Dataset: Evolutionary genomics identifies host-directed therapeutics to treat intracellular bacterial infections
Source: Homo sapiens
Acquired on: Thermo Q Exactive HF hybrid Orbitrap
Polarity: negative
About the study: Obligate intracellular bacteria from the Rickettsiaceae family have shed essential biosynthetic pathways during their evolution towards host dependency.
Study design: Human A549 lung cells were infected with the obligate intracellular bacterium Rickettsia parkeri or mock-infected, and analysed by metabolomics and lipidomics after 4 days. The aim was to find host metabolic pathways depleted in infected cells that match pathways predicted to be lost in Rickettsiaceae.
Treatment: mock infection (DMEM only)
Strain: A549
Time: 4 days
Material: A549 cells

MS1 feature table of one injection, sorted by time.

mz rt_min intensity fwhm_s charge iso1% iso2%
228.9789 0.02 7.1e5 3 - - -
232.9752 0.04 8.0e5 10 - - -
231.9314 0.08 2.8e5 5 - - -
277.8209 0.39 5.7e5 1 - - -
220.8137 0.39 5.1e5 2 - - -
222.8293 0.39 2.1e5 2 - - -
224.8264 0.39 1.9e5 3 - - -
226.9779 0.40 5.6e5 2 - - -
384.9350 0.40 1.9e5 1 - - -
344.0933 0.40 1.8e5 2 - - -
358.1094 0.40 1.7e5 1 - - -
255.1235 0.40 2.4e5 2 - - -
255.1600 0.41 7.8e5 2 - - -
685.9985 0.41 7.3e5 2 - - -
227.0919 0.41 6.1e5 2 - - -
421.9421 0.41 2.5e5 2 - - -
339.1995 0.42 1.6e6 3 1 21 -
311.1685 0.42 1.5e6 3 - - -
236.0957 0.42 1.5e6 2 - - -
265.1477 0.42 1.2e6 2 1 12 -
293.1758 0.42 1.1e6 3 - - -
280.9522 0.42 8.3e5 2 - - -
256.2361 0.42 7.7e5 3 - - -
297.1529 0.42 4.6e5 2 - - -
252.0731 0.42 4.4e5 3 - - -
236.0779 0.42 4.4e5 2 - - -
239.1284 0.42 4.2e5 2 - - -
248.0798 0.42 3.8e5 2 - - -
342.9437 0.42 3.7e5 2 - - -
497.1672 0.42 3.3e5 2 - - -
447.1339 0.42 3.1e5 2 - - -
282.9478 0.42 2.7e5 2 - - -
730.0246 0.42 2.4e5 1 - - -
241.2169 0.42 2.2e5 3 - - -
221.0813 0.42 1.9e5 2 - - -
665.3560 0.42 1.9e5 2 - - -
473.2820 0.42 1.8e5 2 - - -
243.0619 0.42 3.3e5 3 - - -
359.9981 0.44 1.5e6 1 - - -
345.1549 0.44 1.3e6 2 - - -
